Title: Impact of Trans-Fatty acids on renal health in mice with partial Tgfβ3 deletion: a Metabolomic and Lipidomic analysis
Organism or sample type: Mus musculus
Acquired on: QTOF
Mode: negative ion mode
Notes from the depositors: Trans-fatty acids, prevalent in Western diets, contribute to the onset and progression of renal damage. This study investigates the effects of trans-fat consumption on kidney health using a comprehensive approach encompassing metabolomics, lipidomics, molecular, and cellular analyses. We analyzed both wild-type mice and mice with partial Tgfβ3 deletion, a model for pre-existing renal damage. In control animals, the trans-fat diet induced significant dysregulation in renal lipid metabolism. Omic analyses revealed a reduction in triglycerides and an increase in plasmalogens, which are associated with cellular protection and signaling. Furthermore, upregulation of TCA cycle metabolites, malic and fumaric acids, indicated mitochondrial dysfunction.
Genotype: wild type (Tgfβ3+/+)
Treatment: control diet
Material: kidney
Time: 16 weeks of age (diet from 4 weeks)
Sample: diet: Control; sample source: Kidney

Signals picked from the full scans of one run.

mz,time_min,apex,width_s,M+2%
102.949,0.62,3.6e4,5,-
146.939,0.62,3.3e4,5,-
158.979,0.62,2.0e4,5,-
114.989,0.62,1.4e4,5,15
58.959,0.62,1.0e4,5,-
307.856,0.62,9.5e3,4,-
217.861,0.62,8.7e3,4,-
336.860,0.62,6.8e3,4,-
352.855,0.62,6.2e3,3,-
173.871,0.62,6.2e3,4,-
129.881,0.62,5.0e3,4,-
218.868,0.62,3.8e3,4,-
190.929,0.64,2.2e4,6,11
101.950,0.64,7.0e3,4,-
326.903,0.66,5.9e3,6,-
102.934,0.66,5.8e3,5,-
258.916,0.66,3.9e3,4,-
226.966,0.66,3.6e3,4,-
112.986,0.67,1.6e5,4,-
316.948,0.67,2.9e4,4,-
264.934,0.67,1.4e4,3,-
235.926,0.67,8.4e3,5,-
173.104,0.67,3.7e3,4,-
131.083,0.67,3.4e3,6,-
387.965,0.69,4.6e3,5,-
145.098,0.69,3.9e3,5,-
134.047,0.71,2.3e5,4,-
168.028,0.71,6.1e4,4,-
181.071,0.71,2.2e4,3,-
145.062,0.71,1.9e4,4,-
396.127,0.71,1.5e4,3,-
154.062,0.71,1.1e4,4,-
184.002,0.71,1.1e4,4,-
88.040,0.71,8.3e3,5,-
315.024,0.71,7.1e3,4,-
180.066,0.71,6.0e3,4,-
100.040,0.71,4.4e3,3,-
68.996,0.71,4.0e3,5,-
154.012,0.71,3.8e3,3,-
341.109,0.71,3.4e3,4,-
135.031,0.72,5.4e4,6,-
146.046,0.72,5.1e4,4,-
128.035,0.72,4.3e4,7,-
243.063,0.72,3.9e4,5,-
102.056,0.72,3.5e4,6,-
139.984,0.72,1.7e4,5,-
132.030,0.72,1.5e4,7,-
302.066,0.72,1.5e4,3,-
142.998,0.72,1.3e4,3,-
282.085,0.72,1.3e4,6,-
293.043,0.72,1.2e4,4,-
111.020,0.72,9.4e3,5,-
179.056,0.72,8.9e3,6,-
110.025,0.72,8.3e3,4,-
390.955,0.72,8.3e3,3,-
325.032,0.72,7.9e3,4,-
414.070,0.72,6.5e3,4,-
95.934,0.72,6.3e3,4,-
175.025,0.72,5.5e3,4,-
59.014,0.72,4.7e3,4,-
304.064,0.72,4.7e3,3,-
99.009,0.72,4.2e3,5,-
92.026,0.72,3.9e3,11,-
100.946,0.72,3.8e3,5,-
101.024,0.72,3.7e3,5,-
309.016,0.72,3.7e3,3,-
430.045,0.72,3.4e3,4,-
150.042,0.72,3.4e3,6,-
124.008,0.74,9.0e5,5,4
267.074,0.74,1.6e5,6,2
193.036,0.74,5.4e4,5,-
271.004,0.74,5.4e4,4,9
151.026,0.74,2.6e4,5,-
214.049,0.74,2.4e4,6,-
181.966,0.74,2.4e4,4,-
286.978,0.74,1.7e4,4,17
340.033,0.74,1.5e4,4,-
113.025,0.74,1.4e4,5,-
108.020,0.74,1.2e4,6,-
382.104,0.74,1.1e4,5,-
92.928,0.74,9.9e3,6,-
98.950,0.74,9.0e3,5,-
183.963,0.74,8.3e3,5,-
94.925,0.74,6.6e3,5,-
250.994,0.74,6.5e3,5,-
377.086,0.74,5.3e3,5,-
133.015,0.74,5.3e3,5,-
418.002,0.74,5.0e3,4,-
115.004,0.74,4.8e3,6,-
140.012,0.74,4.6e3,7,-
106.981,0.74,4.6e3,5,-
356.007,0.74,4.3e3,5,-
433.975,0.74,4.2e3,4,-
356.099,0.74,3.8e3,8,-
580.964,0.74,3.6e3,275,-
160.843,0.76,9.3e5,5,-
162.840,0.76,8.2e5,5,-
197.809,0.76,6.0e5,5,-
195.812,0.76,4.7e5,5,-
199.806,0.76,2.8e5,5,-
164.836,0.76,2.6e5,5,-
201.802,0.76,5.4e4,5,-
158.847,0.76,4.4e4,5,-
360.072,0.76,3.5e4,8,5
337.045,0.76,3.1e4,6,-
166.833,0.76,2.5e4,5,-
193.816,0.76,2.3e4,5,-
161.842,0.76,1.9e4,5,-
163.840,0.76,1.6e4,5,-
195.051,0.76,1.6e4,9,-
198.808,0.76,1.1e4,5,-
261.007,0.76,9.7e3,5,-
172.991,0.76,9.6e3,6,-
196.811,0.76,9.1e3,5,-
218.104,0.76,9.0e3,5,-
212.002,0.76,7.4e3,5,-
200.805,0.76,5.1e3,5,-
165.837,0.76,4.8e3,5,-
203.799,0.76,4.3e3,5,-
381.111,0.77,2.9e4,5,-
292.073,0.77,1.4e4,6,-
93.035,0.77,1.1e4,8,-
420.034,0.77,5.6e3,6,-
245.044,0.77,4.9e3,8,-
650.139,0.77,4.4e3,5,44
332.019,0.77,3.6e3,5,-
125.873,0.79,2.1e5,6,-
242.081,0.79,1.7e5,8,2
127.870,0.79,1.4e5,6,-
185.022,0.79,6.0e4,7,-
110.985,0.79,3.9e4,8,-
185.876,0.79,2.8e4,5,66
129.867,0.79,2.1e4,6,-
152.996,0.79,1.6e4,8,-
89.025,0.79,1.6e4,9,-
141.868,0.79,1.5e4,5,-
168.043,0.79,1.5e4,8,-
123.878,0.79,1.2e4,6,-
78.959,0.79,1.1e4,8,-
143.865,0.79,9.7e3,5,-
179.842,0.79,8.6e3,4,-
177.845,0.79,8.0e3,4,-
149.899,0.79,6.1e3,5,-
273.911,0.79,5.9e3,5,-
294.070,0.79,5.6e3,6,-
215.888,0.79,5.0e3,5,-
309.887,0.79,3.7e3,4,-
181.838,0.79,3.6e3,5,-
273.039,0.81,2.6e5,8,2
346.128,0.81,8.8e3,6,-
241.012,0.81,8.0e3,9,-
233.862,0.81,6.9e3,4,-
530.142,0.81,6.8e3,6,-
200.881,0.81,6.7e3,5,-
442.126,0.81,6.4e3,6,-
289.906,0.81,5.6e3,5,-
219.846,0.81,5.3e3,4,-
235.858,0.81,4.4e3,4,-
660.169,0.81,3.5e3,6,-
217.054,0.81,3.4e3,6,-
362.935,0.81,3.3e3,5,-
955.972,0.82,1.9e4,11,33
187.042,0.82,8.6e3,5,-
363.925,0.82,6.9e3,5,66
178.920,0.82,6.8e3,6,-
744.953,0.82,5.0e3,66,-
115.021,0.82,4.8e3,5,-
680.957,0.82,4.3e3,302,-
630.961,0.82,3.7e3,269,-
291.903,0.82,3.4e3,6,-
302.101,0.84,3.2e4,11,-
126.880,0.84,5.3e3,13,-
277.123,0.84,3.3e3,9,-
409.108,0.86,5.2e3,13,-
213.056,0.87,8.6e3,9,-
317.082,0.87,4.4e3,7,-
134.865,0.87,3.6e3,14,-
121.029,0.89,6.0e3,11,-
126.996,0.91,6.4e4,5,31
251.096,0.91,4.5e3,7,-
280.983,0.91,4.4e3,40,-
262.971,0.92,6.7e3,6,-
190.929,0.92,6.3e3,768,-
465.980,0.92,4.1e3,5,47
288.970,0.92,3.9e3,6,-
92.921,0.92,3.7e3,35,-
180.974,0.94,1.2e4,311,-
136.984,0.97,1.3e4,241,-
329.030,0.97,8.1e3,323,-
178.978,0.97,5.3e3,666,-
92.994,0.99,5.5e3,181,-
294.994,1.01,4.8e3,511,-
558.120,1.02,6.6e3,6,11
180.988,1.02,5.9e3,510,-
289.087,1.06,6.6e3,16,-
269.124,1.09,4.2e3,6,-
347.093,1.11,3.5e3,16,-
265.149,1.42,1.7e5,6,4
96.961,1.42,3.0e4,266,-
333.136,1.42,3.5e3,5,-
297.153,1.52,2.7e4,6,5
265.157,1.59,4.4e4,10,-
309.175,1.61,6.6e4,6,-
666.060,1.66,6.0e3,14,15
279.164,1.66,4.5e3,9,-
295.228,1.66,4.4e3,7,-
353.201,1.69,4.0e4,6,5
397.227,1.74,2.0e4,6,7
311.169,1.77,1.1e5,7,5
441.253,1.77,9.6e3,7,7
206.988,1.77,3.6e3,29,-
485.280,1.79,4.3e3,6,-
183.012,1.79,3.4e3,8,-
297.244,1.81,4.3e3,11,-
293.180,1.97,6.2e4,6,5
421.227,2.01,1.6e4,7,7
555.273,2.04,4.4e3,9,-
325.185,2.12,1.4e5,8,5
476.278,2.16,3.7e3,7,-
299.259,2.19,6.6e3,7,-
303.233,2.19,3.6e3,8,-
220.976,2.22,3.9e3,878,-
255.011,2.24,6.3e3,458,-
337.206,2.26,2.2e4,7,-
134.988,2.26,5.6e3,602,-
524.279,2.31,3.1e4,7,6
544.268,2.31,3.6e3,22,-
206.988,2.32,3.8e3,14,-
476.278,2.34,7.8e3,8,7
500.279,2.36,4.5e4,8,5
568.266,2.36,3.3e3,14,-
552.309,2.37,3.3e3,12,-
612.331,2.39,2.1e4,11,9
381.232,2.41,1.3e4,6,6
452.279,2.41,4.6e3,7,-
588.331,2.44,1.7e4,11,-
564.331,2.46,1.8e4,12,-
425.258,2.47,6.0e3,8,-
504.310,2.47,3.3e3,12,-
483.273,2.51,9.1e3,9,-
339.201,2.54,7.2e4,7,5
452.279,2.62,3.2e4,8,4
206.988,2.64,3.9e3,13,-
478.294,2.72,4.5e3,8,-
540.332,2.74,7.8e4,12,5
480.310,2.74,1.3e4,13,6
458.003,2.76,7.7e3,510,-
321.211,2.82,7.0e3,8,-
496.268,2.86,5.4e3,23,-
478.294,2.97,3.2e4,8,-
226.998,3.02,3.7e3,317,-
685.402,3.04,3.5e3,8,-
566.347,3.09,8.9e3,15,9
423.252,3.16,4.3e3,16,-
436.284,3.21,1.2e4,9,-
599.320,3.39,7.7e3,10,8
480.310,3.49,8.1e3,10,-
526.352,3.56,3.9e3,19,-
462.299,3.57,1.0e4,9,7
327.233,3.81,3.7e4,8,3
480.310,3.83,6.6e4,10,4
283.264,3.83,3.5e3,12,-
303.233,3.89,2.6e4,8,3
279.234,3.91,4.0e3,8,-
568.363,4.04,3.3e4,17,7
508.341,4.04,4.8e3,18,-
524.300,4.09,3.1e4,30,-
437.268,4.09,3.3e3,29,-
206.988,4.11,4.0e3,17,-
525.303,4.14,8.5e3,33,-
384.984,4.34,6.8e3,508,-
419.257,4.34,5.6e3,14,-
417.208,4.39,5.3e3,11,-
255.233,4.39,4.6e3,11,-
446.162,4.39,4.0e3,10,-
391.209,4.41,6.8e3,9,-
432.182,4.41,4.5e3,10,-
401.163,4.41,4.1e3,11,26
451.283,4.61,3.8e3,19,-
464.315,4.68,6.7e3,12,9
206.988,4.84,4.0e3,21,-
281.249,4.93,4.9e3,11,-
492.195,4.98,6.0e3,9,34
680.059,4.98,3.3e3,401,-
502.224,4.99,1.8e4,10,6
473.273,4.99,5.3e3,9,-
206.988,5.28,4.0e3,24,-
465.305,5.56,5.2e4,12,8
252.997,5.66,4.6e3,506,-
206.988,5.72,4.0e3,29,-
385.982,5.77,3.7e3,509,-
283.264,6.26,5.6e3,12,-
460.213,6.26,3.6e3,11,-
429.195,6.26,3.5e3,12,28
419.240,6.27,3.7e3,12,-
445.239,6.31,3.6e3,11,-
224.965,6.51,3.7e3,599,-
206.988,6.57,3.8e3,20,-
355.029,7.37,1.2e4,506,-
281.010,7.42,8.6e3,506,-
206.988,7.99,3.9e3,55,-
328.956,8.91,4.0e3,186,-
532.022,8.92,4.6e3,509,-
206.988,9.01,3.8e3,11,-
447.975,9.02,4.1e3,262,-
254.937,9.16,3.7e3,293,-
373.954,9.26,9.4e3,258,46
206.988,9.27,3.6e3,6,-
547.323,9.42,3.5e4,13,7
566.247,9.42,2.1e4,17,39
556.218,9.42,1.8e4,19,65
521.323,9.42,1.5e4,12,-
994.936,9.42,9.5e3,153,6
576.275,9.42,5.1e3,14,10
519.327,9.42,4.1e3,15,-
533.343,9.42,3.7e3,16,14
174.956,9.44,1.4e4,626,-
146.939,9.46,7.3e3,774,-
930.940,9.46,3.6e3,200,-
329.030,9.97,4.5e3,242,-
776.499,10.04,1.9e4,16,18
447.975,10.07,4.1e3,243,-
904.600,10.16,7.3e3,14,20
355.029,10.44,1.0e4,240,-
255.011,10.47,3.9e3,191,-
281.010,10.72,7.3e3,246,-
116.929,10.82,7.8e3,1061,-
922.610,10.86,6.2e3,13,21
252.997,10.99,3.4e3,191,-
778.515,11.31,2.7e4,15,18
865.502,11.31,6.6e3,19,21
906.615,11.39,1.0e4,14,16
747.557,11.44,4.2e3,32,-
817.502,11.44,4.0e3,20,16
813.537,11.47,3.3e3,30,-
745.551,11.51,3.8e4,27,-
328.956,11.74,4.4e3,239,-
733.550,11.86,3.9e3,26,-
130.966,11.99,8.4e3,717,-
299.936,12.06,3.6e3,246,-
744.563,12.12,4.9e3,13,-
158.979,12.12,3.7e3,439,-
375.951,12.16,4.6e3,241,-
580.495,12.22,1.5e4,15,8
373.954,12.36,1.0e4,240,-
254.937,12.41,4.5e3,244,-
338.984,12.49,6.1e3,255,-
458.003,12.52,8.2e3,253,-
761.495,12.52,5.2e3,22,-
828.095,12.54,3.6e3,263,-
747.569,12.56,4.0e5,23,9
815.553,12.56,2.6e4,25,12
687.545,12.56,1.2e4,25,-
883.538,12.56,7.4e3,37,-
893.493,12.56,4.8e3,28,-
878.514,12.56,3.8e3,24,-
606.040,12.56,3.7e3,259,-
760.492,12.57,1.1e4,23,-
384.984,12.57,6.9e3,257,-
532.022,12.57,5.3e3,255,-
892.488,12.57,5.2e3,27,-
385.981,12.57,4.1e3,255,-
737.534,12.64,3.6e3,13,42
712.492,12.69,6.0e3,19,-
736.492,12.72,1.8e4,19,13
383.983,12.82,2.6e4,255,-
264.966,12.84,4.5e3,879,-
881.518,12.94,1.5e4,16,-
848.544,13.01,5.7e3,35,-
750.530,13.02,5.8e3,35,-
833.518,13.04,5.4e3,21,-
857.518,13.11,2.2e4,16,15
769.502,13.12,3.4e3,58,-
786.508,13.21,2.0e4,19,14
824.544,13.22,6.5e3,32,-
801.547,13.26,3.8e3,45,-
738.508,13.27,7.4e3,18,18
898.559,13.27,3.3e3,23,22
800.544,13.32,7.5e3,44,-
125.873,13.39,7.3e3,249,-
309.964,13.41,7.9e3,877,-
874.560,13.42,1.8e4,24,20
582.511,13.44,6.2e4,11,7
671.398,13.44,5.2e3,12,40
536.505,13.44,3.5e3,11,-
599.500,13.44,3.3e3,12,-
808.549,13.46,1.4e4,25,-
681.427,13.46,1.0e4,13,12
572.482,13.46,3.4e3,13,49
809.543,13.51,7.2e3,27,-
810.536,13.56,3.8e3,25,-
127.870,13.57,5.2e3,235,-
776.545,13.62,2.8e4,20,15
745.502,13.66,7.3e3,21,-
118.993,13.69,3.9e3,776,-
830.495,13.71,1.7e4,13,16
908.435,13.71,4.5e3,12,38
762.510,13.72,2.7e5,12,10
902.113,13.72,6.0e3,125,-
898.482,13.72,4.8e3,13,-
